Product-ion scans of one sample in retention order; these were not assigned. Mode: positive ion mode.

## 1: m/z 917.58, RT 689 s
strong (>30%): 917.62 914.65 789.99 289.11 579.25 362.92 226.96 857.62
medium (5-30%): 430.91 858.60 883.86 503.25 576.24 294.94 760.78 146.12 745.48 158.11

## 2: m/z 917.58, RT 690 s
strong (>30%): 917.62 226.95 305.10 857.60 362.92 552.29
medium (5-30%): 333.09 625.22 351.10 503.24 914.67 352.11 640.26 913.67 391.34 656.61 311.14 858.63

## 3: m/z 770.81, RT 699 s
strong (>30%): 226.95 498.90 430.92 362.93 566.89 158.97 634.88
medium (5-30%): 294.94 702.87 770.84 364.92 568.89 707.65 499.91 431.92 83.97 187.15 256.96

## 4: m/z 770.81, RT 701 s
strong (>30%): 226.95 362.92 498.90
medium (5-30%): 430.92 566.89 158.96 634.87 706.63 707.63 418.02 635.88 226.77 317.29 322.90 497.97 766.52 770.84 65.39

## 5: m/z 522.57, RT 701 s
strong (>30%): 522.60
medium (5-30%): 520.57 243.12 204.61 337.84 268.31 385.92 481.51 522.39 187.03 414.36 444.81 520.33 491.30
weak (<5%): 246.87 390.86 409.00 488.34

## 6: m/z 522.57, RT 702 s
strong (>30%): 522.60
medium (5-30%): 520.58 520.54 250.96 270.98 520.50 226.95 185.90 319.18
weak (<5%): 96.08 320.97 493.14 59.53 158.96 522.37 519.35 522.75 270.32

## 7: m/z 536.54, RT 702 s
strong (>30%): 536.58
medium (5-30%): 284.30 282.32 254.28 285.30 533.34 533.54 252.52 492.54 465.53 527.56 289.79 533.46 354.38 497.37 255.28 265.96 226.94

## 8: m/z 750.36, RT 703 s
strong (>30%): 709.38 711.38 710.38
medium (5-30%): 362.93 712.38 746.84 430.92 158.97 226.95 583.88 653.30 515.57 538.70 256.97 746.59 161.17 502.87 542.81

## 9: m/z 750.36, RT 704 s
strong (>30%): 709.38 711.37 710.39
medium (5-30%): 226.95 693.36 712.38 227.01 746.85 243.88 707.35 750.52 669.47 653.32 711.23 665.42 547.82 746.90 362.92

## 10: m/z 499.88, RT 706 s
strong (>30%): 226.95 362.93 158.96
medium (5-30%): 497.34 496.57 497.57 455.33 227.96 463.21 184.89 195.10 158.79 294.94 496.81 500.24 78.49 129.98 96.54

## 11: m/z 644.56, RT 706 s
strong (>30%): 644.60
weak (<5%): 630.64 447.90 642.60 614.89 243.95 264.27 508.13 374.14 283.26 641.48 629.54 402.07 628.53 637.93 641.40 294.94 320.85

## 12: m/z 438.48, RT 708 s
strong (>30%): 438.50
medium (5-30%): 214.26 322.90 168.05 172.14 201.22 438.27 97.10 433.06 242.29
weak (<5%): 98.01 303.34 323.14 337.65 438.43

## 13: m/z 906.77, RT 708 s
strong (>30%): 226.95
medium (5-30%): 770.85 566.89 634.88 227.96 362.92 838.83 498.90 702.86 430.92 805.38 635.90 363.29 93.35 631.26 904.60 77.89 720.34

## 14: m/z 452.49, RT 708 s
strong (>30%): 452.52
medium (5-30%): 374.54 366.02 450.51 370.93 383.28 144.98 315.15 350.18 251.00 311.61 229.27 413.27 450.22 280.98

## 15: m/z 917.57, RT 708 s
strong (>30%): 226.95 917.63 498.90 915.68 917.56 294.94 565.24 645.23 247.10 362.92 245.08 351.11 789.99 644.59 503.25 430.92 914.67 158.97

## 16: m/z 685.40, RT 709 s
strong (>30%): 685.44
weak (<5%): 226.95 685.59 362.93 682.43 679.53 685.63 158.96 498.91 683.43 243.94 243.18 602.71 442.05 447.92 497.28 396.19 430.90

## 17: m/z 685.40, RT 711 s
strong (>30%): 685.44
weak (<5%): 685.56 685.17 226.95 664.45 683.55 685.34

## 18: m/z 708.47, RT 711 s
strong (>30%): 495.26 708.51 663.45 551.33 496.27 644.59 552.33
medium (5-30%): 439.20 664.46 607.39 440.21 645.60 553.32 705.46 706.63 665.48 608.40 665.44

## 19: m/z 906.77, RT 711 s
strong (>30%): 226.95 634.88
medium (5-30%): 566.88 770.85 702.86 294.93 686.44 838.83 498.90 249.16 906.79 216.92 362.93 430.92 606.23 363.92 230.92 505.24

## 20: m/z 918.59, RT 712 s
strong (>30%): 226.95 645.23 918.63 259.12
medium (5-30%): 565.95 685.44 565.23 287.09 362.93 333.17 566.89 678.97 644.61 646.25 430.92 294.94 645.59 301.18

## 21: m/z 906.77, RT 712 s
strong (>30%): 226.95
medium (5-30%): 498.89 243.94 158.97 702.86 770.86 294.94 634.88 838.87 903.58 430.92 566.90 362.92 249.15 906.80 810.36 243.12 107.58

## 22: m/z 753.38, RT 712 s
strong (>30%): 685.44 686.44 711.38 712.38
medium (5-30%): 709.38 687.44 710.38 226.95 688.63 753.43 750.51 420.83 753.41 653.32 388.86 390.86 509.23 447.91

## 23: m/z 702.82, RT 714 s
strong (>30%): 226.95 430.92 362.93 663.45 495.26 158.97
medium (5-30%): 634.89 439.21 498.90 551.32 98.35 294.94 566.88 60.52 664.52 185.57 227.97 234.68

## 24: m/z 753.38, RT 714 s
strong (>30%): 685.43 709.38 710.39 686.44
medium (5-30%): 711.38 753.41 226.95 712.38 687.44 688.63 695.34 430.90 420.89 249.16 495.27 334.06 713.37 529.59

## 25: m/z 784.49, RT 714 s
strong (>30%): 122.10 123.09 645.59
medium (5-30%): 644.60 226.95 685.44 124.09 118.12 125.09 663.44 362.94 686.44 781.51 687.43 780.50 784.56 784.50 719.64

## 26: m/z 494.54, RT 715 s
strong (>30%): 494.56
medium (5-30%): 226.95
weak (<5%): 362.93 242.28 459.31 494.65 362.86 437.00 486.27 146.12 407.75 494.42 347.25 309.20 464.87 471.79 479.85 489.80

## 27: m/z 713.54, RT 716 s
strong (>30%): 644.59
medium (5-30%): 664.46 645.60 709.50 665.46 496.27 552.33 710.51 226.96 711.52 646.60 495.26 710.67 497.28 609.38 711.85 666.48 384.14

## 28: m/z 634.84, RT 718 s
strong (>30%): 226.95 362.93 158.96 430.91
medium (5-30%): 312.28 566.91 632.64 498.90 227.95 363.93 54.88 634.88 631.45 343.82 226.99 632.60 632.45 364.94

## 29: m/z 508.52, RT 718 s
strong (>30%): 508.55
medium (5-30%): 256.26 242.28 254.28 254.25 270.31 168.17 284.30 399.27 200.06 270.27 493.23 285.31 439.14 458.03 257.27 146.12 158.11

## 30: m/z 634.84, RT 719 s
strong (>30%): 226.95 362.93 430.92 158.97
medium (5-30%): 363.93 294.94 632.41 631.45 174.95 364.94 566.89 227.96 85.69 354.37 90.97 122.38 500.29 510.54

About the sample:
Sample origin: Cyanobacteria
Instrument: maXis
Preparation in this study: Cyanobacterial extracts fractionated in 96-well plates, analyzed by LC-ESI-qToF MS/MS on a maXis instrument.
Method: LC-ESI-qToF MS/MS, maXis
Dataset: Cyanobacteria
